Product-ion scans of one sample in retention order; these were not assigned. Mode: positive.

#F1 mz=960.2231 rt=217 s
644.0107:100 339.1854:41 341.1996:23 645.0059:10 342.2023:7 357.1959:6 341.1632:6 265.1068:6 80.9115:5 335.2437:5

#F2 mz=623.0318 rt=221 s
623.0322:100 540.0041:91 477.9853:32 558.0162:31 455.9825:20 475.9894:19 393.9633:19 413.9703:13 331.9430:11 415.9660:11

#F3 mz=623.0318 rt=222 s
623.0321:100 540.0041:83 477.9854:31 558.0160:27 475.9893:18 393.9636:16 455.9818:16 413.9710:11 415.9663:10 541.0065:9

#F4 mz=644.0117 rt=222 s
644.0119:100 602.0263:25 207.0808:15 622.0226:10 426.8550:6 436.8356:6 582.0221:6 639.9857:5 590.7965:5 220.9145:5

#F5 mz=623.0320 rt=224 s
623.0317:100 540.0032:84 477.9850:33 558.0147:26 393.9634:18 475.9893:18 455.9822:16 413.9701:13 415.9655:10 541.0059:9

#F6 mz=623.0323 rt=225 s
623.0318:100 540.0042:84 477.9860:34 558.0159:27 475.9909:20 393.9633:19 455.9827:16 413.9713:12 415.9666:10 541.0065:10

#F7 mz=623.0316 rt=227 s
623.0312:100 540.0033:88 477.9847:33 558.0145:26 475.9882:20 393.9625:20 455.9827:18 415.9654:12 413.9697:11 541.0060:10

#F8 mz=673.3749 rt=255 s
207.0790:100 177.0651:83 283.1400:40 208.0827:9 622.0355:8 602.0406:5 178.0693:5 200.9297:4 284.1417:4 359.1978:4

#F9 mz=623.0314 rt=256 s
623.0319:100 540.0042:82 477.9854:31 558.0150:29 393.9634:19 475.9904:17 455.9824:15 331.9434:11 415.9661:11 413.9700:11

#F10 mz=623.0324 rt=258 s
623.0323:100 540.0035:92 477.9857:34 558.0152:32 475.9895:22 393.9622:21 455.9825:17 415.9651:11 413.9691:11 331.9436:11

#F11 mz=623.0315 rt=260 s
623.0323:100 540.0044:84 477.9859:33 558.0157:26 393.9634:18 475.9897:17 455.9836:16 413.9709:12 415.9651:11 541.0065:10

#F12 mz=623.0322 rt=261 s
623.0314:100 540.0035:88 477.9857:34 558.0148:31 475.9900:20 393.9632:19 455.9836:16 413.9718:12 415.9656:11 331.9432:10

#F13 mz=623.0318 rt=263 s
623.0320:100 540.0037:85 477.9860:33 558.0157:32 393.9633:21 455.9827:18 475.9884:18 413.9713:12 415.9662:12 331.9435:10

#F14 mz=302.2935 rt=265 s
302.2927:100 284.2829:14 88.0417:8 106.0556:5 102.0584:3 286.2957:3 166.9977:3 182.0848:3 258.2621:2 107.0556:2

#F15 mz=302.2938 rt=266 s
302.2928:100 284.2806:25 102.0610:9 106.0553:9 252.9287:8 130.9728:6 88.0412:6 262.9201:4 178.0720:3

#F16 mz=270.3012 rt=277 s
270.3011:100 186.1999:33 184.1841:5 187.2033:4 102.0959:3 160.9010:2 130.9736:2 85.0702:2 226.2365:2 140.8912:1

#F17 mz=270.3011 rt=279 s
270.3005:100 186.2007:33 184.1848:3 187.2044:2 102.0963:2 130.9744:1 84.9267:1

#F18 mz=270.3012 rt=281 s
270.3015:100 186.2009:30 187.2032:3 102.0969:3 184.1847:2 132.9030:2 84.9256:1 160.8951:1 100.0840:1 174.8813:1

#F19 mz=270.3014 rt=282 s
270.3010:100 186.2007:22 102.0967:3 84.9258:2 184.1838:2 98.9541:1 158.1653:1 114.8912:1 140.8892:1 188.8969:1

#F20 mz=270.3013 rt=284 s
270.3000:100 186.1998:41 102.0972:4 224.9207:4 160.8974:4 187.2046:3 192.8893:3 185.1932:2 184.1841:2 206.9061:2

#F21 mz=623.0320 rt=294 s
623.0311:100 540.0035:90 477.9854:38 558.0150:30 393.9634:21 475.9894:19 455.9825:16 415.9659:14 413.9703:12 541.0063:10

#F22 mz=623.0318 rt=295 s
623.0322:100 540.0043:85 477.9847:34 558.0156:27 393.9632:21 475.9896:19 455.9822:16 413.9702:14 415.9668:11 331.9444:9

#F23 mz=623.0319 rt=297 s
623.0321:100 540.0040:78 477.9850:29 558.0144:26 393.9634:18 475.9901:15 455.9831:15 413.9713:11 415.9651:10 331.9436:9

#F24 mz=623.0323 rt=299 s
623.0317:100 540.0037:87 477.9848:31 558.0152:29 475.9898:19 393.9641:17 455.9828:14 413.9712:12 415.9661:11 331.9431:10

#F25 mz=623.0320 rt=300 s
623.0320:100 540.0043:88 477.9854:34 558.0147:33 393.9635:21 475.9901:20 455.9821:20 413.9711:13 415.9661:12 541.0062:11

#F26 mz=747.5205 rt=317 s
575.5030:100 576.5049:39 83.0509:11 239.2179:10 123.0887:9 577.5048:6 158.9396:6 705.9930:6 362.8702:6 95.0508:5

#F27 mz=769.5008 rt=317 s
194.9822:100 575.5048:13 769.4915:11 176.9708:8 597.4821:6 405.4886:5 706.9862:5 516.8348:5 226.9435:5 573.4934:4

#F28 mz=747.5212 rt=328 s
575.5016:100 576.5052:52 239.2204:15 577.5146:14 313.2613:11 263.2233:10 121.0712:9 226.9349:7 135.0891:7 90.9432:6

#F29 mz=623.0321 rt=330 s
623.0318:100 540.0037:81 477.9847:30 558.0155:25 475.9890:19 393.9627:17 455.9825:15 413.9706:12 331.9438:10 415.9660:10

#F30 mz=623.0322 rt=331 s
623.0318:100 540.0041:88 477.9849:34 558.0154:30 393.9622:20 475.9892:20 455.9821:16 331.9437:11 413.9696:11 415.9657:11

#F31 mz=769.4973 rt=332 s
194.9832:100 769.5049:27 575.4974:22 195.9858:8 196.9886:8 597.4945:7 598.4867:5 576.4956:5 158.9403:4 663.7930:4

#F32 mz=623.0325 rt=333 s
623.0323:100 540.0038:76 477.9854:28 558.0151:25 475.9898:17 393.9633:16 455.9827:15 415.9662:11 413.9710:11 541.0064:8

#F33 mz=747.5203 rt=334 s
575.5015:100 576.5088:34 239.2193:8 313.2620:8 263.2256:7 165.1422:6 123.0892:5 109.0702:5 337.2690:5 95.0526:5

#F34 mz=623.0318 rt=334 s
623.0322:100 540.0035:81 477.9852:32 558.0146:27 393.9626:19 475.9879:18 455.9828:16 413.9716:12 415.9661:10 541.0069:9

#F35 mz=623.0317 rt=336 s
623.0322:100 540.0039:86 477.9845:31 558.0150:30 393.9624:16 475.9906:16 455.9814:15 413.9704:11 415.9659:11 331.9429:9

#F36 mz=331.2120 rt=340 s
240.2519:100 91.0214:76 241.2548:26 92.0230:5 250.9209:5 93.0386:5 160.9012:4 162.8926:4

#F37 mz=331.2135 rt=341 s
91.0214:100 240.2530:95 241.2526:27 92.0230:8 105.0376:7 121.0720:6 137.1073:5 170.9037:5 119.0569:5 133.0745:5

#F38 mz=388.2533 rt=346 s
320.2472:100 334.2639:28 321.2512:19 356.2259:15 120.0725:13 142.0614:8 358.2245:5 168.0789:4 80.9989:4 109.0710:4

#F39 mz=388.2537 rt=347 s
320.2469:100 334.2635:26 321.2510:17 356.2262:15 120.0737:14 142.0586:8 121.0732:6 358.2222:6 131.0573:5 303.1743:4

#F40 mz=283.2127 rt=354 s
155.0819:100 141.1013:42 223.1870:18 135.0891:12 113.0671:9 95.0515:9 142.1037:9 81.0365:9 140.8950:8 156.0891:7

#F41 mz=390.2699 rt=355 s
322.2631:100 336.2791:32 323.2659:19 358.2404:13 120.0733:11 372.2576:6 337.2831:6 354.2899:6 390.2688:4 360.2363:4

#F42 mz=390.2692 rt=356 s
322.2631:100 336.2794:32 323.2662:18 120.0731:11 358.2414:10 337.2823:6 354.2906:6 372.2585:3 88.0422:3 390.2684:3

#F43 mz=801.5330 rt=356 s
376.2741:100 377.2774:24 412.2521:15 414.2499:5 413.2555:4 378.2801:3

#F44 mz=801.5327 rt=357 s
376.2747:100 377.2776:37 412.2522:20 414.2497:6 373.2656:5 413.2556:5 378.2801:4 373.7671:2

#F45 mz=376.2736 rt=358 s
376.2737:100 336.2796:44 337.2838:14 338.2849:5 322.2613:4 331.2063:3 330.2007:3 374.2560:3 348.2134:2 323.2669:2

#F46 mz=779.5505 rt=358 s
390.2693:100 358.2419:84 322.2631:56 354.2912:47 372.2578:33 392.2674:30 360.2397:24 391.2725:23 336.2801:20 120.0731:19

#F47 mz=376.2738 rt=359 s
376.2732:100 336.2803:46 337.2823:18 338.2871:6 133.0752:5 148.0937:5 348.2098:5 161.1102:4 331.2070:4 147.0937:4

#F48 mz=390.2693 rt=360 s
322.2629:100 336.2797:33 323.2662:18 120.0733:10 337.2834:7 358.2411:6 354.2907:5 88.0421:4 102.0600:2 390.2685:2

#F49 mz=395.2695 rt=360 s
323.2664:100 322.2633:89 337.2835:32 336.2799:32 324.2703:21 395.2697:21 335.2429:14 120.0730:12 325.2726:7 88.0423:6

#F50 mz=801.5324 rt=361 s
376.2738:100 377.2775:22 412.2524:13 414.2505:4 378.2798:3 413.2553:3

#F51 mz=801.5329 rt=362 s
376.2739:100 377.2778:21 412.2511:11 378.2753:3

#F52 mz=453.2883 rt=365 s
453.2868:100 396.3029:14 336.2804:14 404.3455:12 436.3741:10 450.2825:6 418.3571:5 437.3796:5 422.3547:5 364.2715:5

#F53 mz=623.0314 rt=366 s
623.0321:100 540.0042:92 477.9855:36 558.0146:28 393.9632:20 455.9826:19 475.9892:18 413.9718:12 415.9656:11 541.0073:9

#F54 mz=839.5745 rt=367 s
839.5748:100 839.4012:1

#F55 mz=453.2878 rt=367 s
453.2878:100 404.3454:29 418.3607:11 436.3763:11 419.2892:9 422.3587:7 336.2782:6 120.0745:6 450.2805:6 256.8966:5

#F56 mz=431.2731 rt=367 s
431.2747:100 145.0716:10 158.9399:7 429.3162:7 396.2037:6 315.6768:5 120.0758:5 339.1764:5 397.1980:5

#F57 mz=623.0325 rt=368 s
623.0320:100 540.0038:80 477.9846:30 558.0151:25 393.9624:18 475.9898:17 455.9823:16 413.9706:11 415.9666:11 331.9432:9

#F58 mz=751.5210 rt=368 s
751.5205:100 576.5054:6 577.5129:1 575.4991:1

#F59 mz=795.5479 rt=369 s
795.5479:100 792.4869:3 793.4901:1 791.5064:1 198.9550:1 226.9400:1

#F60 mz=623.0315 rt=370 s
623.0317:100 540.0038:84 477.9856:30 558.0152:29 393.9626:18 475.9886:17 455.9832:17 415.9654:12 413.9697:11 331.9433:11

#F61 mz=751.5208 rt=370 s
751.5210:100 576.5073:16 577.5106:5 575.5087:3 240.2223:2 109.0710:2 338.2673:1 313.2611:1 363.2439:1 337.2625:1

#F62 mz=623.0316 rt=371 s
623.0323:100 540.0040:90 477.9851:34 558.0163:28 393.9636:21 475.9897:18 455.9819:17 415.9657:12 413.9706:9 331.9445:9

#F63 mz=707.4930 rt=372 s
707.4933:100 644.0123:2 705.5115:1 372.8879:1 645.0062:1 705.4535:1 316.8927:1

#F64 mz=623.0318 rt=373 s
623.0314:100 540.0031:84 477.9852:35 558.0146:28 393.9625:20 475.9898:19 455.9831:16 413.9700:14 331.9431:12 415.9665:11

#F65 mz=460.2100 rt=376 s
392.2038:100 320.2480:53 394.2015:53 406.2210:37 356.2257:27 408.2191:23 120.0731:20 393.2097:20 428.1839:18 430.1787:17

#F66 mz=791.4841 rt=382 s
791.4841:100 198.9559:54 216.9647:9 511.2351:9 326.2058:5 535.2410:5 576.5136:4 216.9233:4 226.9368:3

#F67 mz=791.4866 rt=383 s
791.4827:100 198.9535:65 511.2373:13 216.9672:11 226.9329:6 789.4688:5 478.1824:5 199.9551:4

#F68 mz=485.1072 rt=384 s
485.1106:100 163.0490:14 425.2471:4

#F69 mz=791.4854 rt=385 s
791.4872:100 198.9557:50 90.9440:6 199.9606:6 313.2649:5 575.4963:5 325.1957:4 176.9699:4 216.9675:4 535.2341:4

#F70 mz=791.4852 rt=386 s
791.4845:100 198.9537:54 326.2001:4 325.2039:3 513.2536:3 216.9689:3 511.2324:3 774.4600:3 313.2678:3 575.4999:3

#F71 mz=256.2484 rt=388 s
256.2473:100 102.0593:15 116.0774:7 88.0429:6 144.1110:5 130.0967:4 172.1488:4 156.8669:3 158.9029:3 97.0330:3

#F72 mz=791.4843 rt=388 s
791.4842:100 198.9525:39 216.9631:6 511.2375:6 489.2581:5 575.5004:5 158.9404:3 325.1990:3 788.4752:3 437.1946:3

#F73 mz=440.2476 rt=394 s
336.2793:100 337.2813:23 404.2694:12 130.0583:7 372.2583:5 405.2723:3

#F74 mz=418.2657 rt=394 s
350.2589:100 130.0586:84 336.2798:68 148.0712:30 116.0414:29 351.2610:19 337.2858:11 386.2365:9 372.2575:8 382.2851:7

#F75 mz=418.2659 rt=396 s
130.0592:100 350.2598:96 336.2780:73 148.0718:35 351.2652:20 116.0420:19 337.2812:13 386.2340:13 372.2597:8 332.2075:8

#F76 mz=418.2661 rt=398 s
130.0587:100 350.2594:31 116.0426:16 351.2629:13 131.0618:10 336.2810:8 339.2055:7 80.9110:5 119.0577:5 353.2551:5

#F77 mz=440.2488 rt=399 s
404.2703:100 130.0589:95 336.2805:46 339.2103:31 405.2747:29 337.2806:18 357.2252:17 372.2642:8 206.9077:7 355.1833:7

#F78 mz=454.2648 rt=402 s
336.2793:100 337.2828:24 418.2859:13 419.2894:4 338.2862:2

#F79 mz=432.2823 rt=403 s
336.2800:100 364.2773:49 337.2826:21 372.2586:20 102.0599:11 90.9439:11 365.2786:7 158.9396:7 402.2552:6 162.0896:6

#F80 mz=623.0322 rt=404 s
623.0320:100 540.0042:91 477.9857:36 558.0147:33 455.9838:21 475.9898:19 393.9629:18 415.9657:14 413.9710:12 541.0073:10

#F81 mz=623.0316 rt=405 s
623.0319:100 540.0029:88 477.9857:35 558.0145:32 393.9632:22 475.9899:20 455.9825:17 413.9702:12 415.9661:12 541.0049:11

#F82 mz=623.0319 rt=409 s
623.0322:100 540.0036:88 477.9854:35 558.0145:31 475.9891:22 393.9625:21 455.9828:18 413.9696:13 415.9662:13 541.0059:11

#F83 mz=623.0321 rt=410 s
623.0316:100 540.0042:83 477.9851:27 558.0149:25 475.9898:17 455.9830:17 393.9636:16 415.9660:12 413.9705:11 331.9436:10

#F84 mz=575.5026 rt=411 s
575.5027:100 263.2219:18 123.0888:14 95.0528:12 109.0729:11 119.0545:10 81.0352:8 71.0492:7 151.1242:6 252.8795:5

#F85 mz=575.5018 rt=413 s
575.5021:100 95.0533:24 119.0560:15 239.2200:12 263.2183:10 147.0908:10 123.0885:9 121.0740:9 137.1080:9 109.0702:9

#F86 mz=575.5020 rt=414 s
575.5026:100 109.0693:22 95.0530:16 239.2190:11 107.0510:9 123.0873:8 128.9251:8 263.2202:7 111.0501:7 133.0757:6

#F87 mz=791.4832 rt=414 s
791.4847:100 198.9537:62 216.9672:12 511.2333:6 489.2467:5 580.1130:4 325.2018:4 437.1931:3 575.4938:3 773.4752:2

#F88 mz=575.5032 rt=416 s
575.5033:100 263.2192:15 95.0543:14 109.0709:14 83.0517:11 236.9073:9 194.9208:8 304.9019:8 71.0496:8 264.2256:8

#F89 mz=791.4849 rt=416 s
791.4838:100 198.9545:58 325.2020:7 216.9659:7 511.2420:4 199.9595:3 489.2521:3 194.9831:3 513.2570:2 490.2538:2

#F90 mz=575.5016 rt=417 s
575.5056:100 263.2231:24 81.0351:24 95.0522:20 304.8994:10 123.0874:10 97.0695:10 109.0709:10 107.0552:9 119.0578:8

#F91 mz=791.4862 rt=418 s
791.4859:100 198.9540:63 216.9669:7 199.9567:5 511.2402:4 513.2615:3 437.1978:3 789.4620:3 489.2585:2 789.5892:2

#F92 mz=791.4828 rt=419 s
791.4821:100 198.9534:61 216.9678:10 489.2532:5 511.2431:4 325.1955:4 301.2025:3 199.9586:2 717.4476:2 789.4705:2

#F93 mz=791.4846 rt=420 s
791.4848:100 198.9538:55 216.9652:9 511.2393:6 489.2568:4 717.4534:3 176.9698:3 575.5164:2 301.2014:2 789.4590:2

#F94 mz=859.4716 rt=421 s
791.4873:100 792.4958:53 198.9560:11 793.4921:7 794.4976:6 489.2607:6 615.4976:6 856.1990:6 158.9376:5 513.1269:5

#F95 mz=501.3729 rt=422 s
163.0486:100 177.0669:29 207.0809:14 239.1079:13 164.0501:9 393.2903:8 363.2758:6 179.0905:4 128.9269:4 283.1407:4

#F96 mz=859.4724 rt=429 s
791.4827:100 792.4879:72 793.4785:15 198.9532:15 158.9399:7 511.2473:7 559.1304:6 216.9040:5 174.9348:5 826.4157:5

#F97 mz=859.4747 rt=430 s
791.4843:100 792.4843:45 793.4962:18 198.9533:17 857.2122:7 199.9545:5 301.1953:5 226.9305:4 617.5026:4 615.5031:4

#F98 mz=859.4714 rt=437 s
791.4843:100 792.4863:33 198.9533:27 793.4838:6 513.2580:6 616.4982:5 857.5034:5 549.3754:4 516.7451:4 564.9058:4

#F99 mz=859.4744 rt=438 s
791.4860:100 792.4907:32 198.9547:28 793.4881:8 794.4918:8 226.9381:7 575.5043:6 600.5104:5 239.0681:4 158.9420:4

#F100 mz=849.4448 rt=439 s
791.4811:100 792.4879:36 198.9522:24 849.4439:10 495.1772:9 793.4791:7 733.4484:6 378.9056:6 499.1736:6

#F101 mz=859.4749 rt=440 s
791.4866:100 792.4873:30 198.9561:11 489.2487:5 793.4844:4 575.4902:4 381.2909:4 579.2414:4 825.4207:4 856.2162:4

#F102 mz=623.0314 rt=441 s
623.0316:100 540.0040:88 477.9851:33 558.0155:28 393.9627:20 475.9897:17 455.9811:14 413.9704:13 415.9650:12 331.9435:11

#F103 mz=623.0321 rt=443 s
623.0322:100 540.0042:91 477.9853:32 558.0156:28 393.9635:19 475.9895:18 455.9834:16 415.9663:12 413.9710:12 331.9445:10

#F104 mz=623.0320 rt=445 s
623.0324:100 540.0034:92 477.9852:33 558.0143:30 475.9885:22 393.9627:21 455.9825:19 413.9696:14 415.9668:13 541.0062:12

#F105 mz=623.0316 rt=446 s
623.0312:100 540.0040:85 477.9845:36 558.0145:27 475.9892:20 393.9629:17 455.9820:15 413.9699:13 415.9656:12 541.0067:10

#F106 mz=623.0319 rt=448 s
623.0319:100 540.0035:77 477.9846:28 558.0148:25 393.9629:17 475.9884:17 455.9823:15 413.9709:11 415.9672:9 541.0087:9

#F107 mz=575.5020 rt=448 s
575.5016:100 573.4323:17 263.2238:15 81.0365:15 109.0701:14 85.0663:10 239.2219:10 95.0525:9 133.0734:9 107.0545:7

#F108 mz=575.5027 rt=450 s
575.5020:100 109.0700:24 95.0524:17 137.1047:14 81.0350:12 573.4384:12 239.2208:12 346.7781:9 119.0559:8 184.8662:7

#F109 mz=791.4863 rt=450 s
791.4846:100 198.9544:55 216.9669:9 575.5009:6 194.9814:4 513.2645:4 511.2354:4 489.2556:4 325.2020:3 337.2643:3

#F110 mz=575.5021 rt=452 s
575.5006:100 263.2246:13 184.8649:13 95.0529:12 123.0878:11 107.0531:10 97.0711:9 96.0578:8 163.1244:8 239.2204:7

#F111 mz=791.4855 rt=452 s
791.4830:100 198.9542:54 216.9650:8 511.2340:6 489.2578:5 194.9802:3 325.2018:3 437.1927:3 535.2343:3 301.1974:2

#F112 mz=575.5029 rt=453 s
575.5017:100 263.2208:15 239.2242:13 109.0716:13 95.0528:12 336.2830:12 123.0884:11 121.0734:8 573.4302:8 149.1071:7

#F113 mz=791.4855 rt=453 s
791.4831:100 198.9546:51 511.2386:8 216.9657:7 194.9849:4 489.2570:4 437.1993:4 575.5049:3 513.2607:3 535.2335:3

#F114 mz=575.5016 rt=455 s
575.5018:100 137.1076:18 239.2204:17 95.0535:14 336.2782:12 123.0889:11 109.0703:11 184.8663:10 133.0716:10 121.0726:9

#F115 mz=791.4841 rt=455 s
791.4850:100 198.9533:52 216.9675:7 511.2318:4 325.1989:4 489.2549:4 575.5057:3 513.2568:2 199.9606:2 437.1930:2

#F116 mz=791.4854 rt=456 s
791.4836:100 198.9539:49 216.9681:6 575.5033:5 511.2395:5 576.5102:3 194.9851:3 489.2546:2 535.2384:2 176.9700:2

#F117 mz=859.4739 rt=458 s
791.4848:100 792.4858:38 793.4890:17 856.2002:6 857.2189:5 198.9524:5 575.5097:5 615.5020:4

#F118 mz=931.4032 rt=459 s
791.4850:100 792.4897:73 793.5003:20 198.9543:20 779.0443:8 284.8068:8 794.4969:6 910.4059:5 226.9348:5

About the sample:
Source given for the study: Rivulariaceae
Mass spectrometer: maXis
Method: C18 reversed phase LC-MS/MS, maXis Q-TOF, ESI
Data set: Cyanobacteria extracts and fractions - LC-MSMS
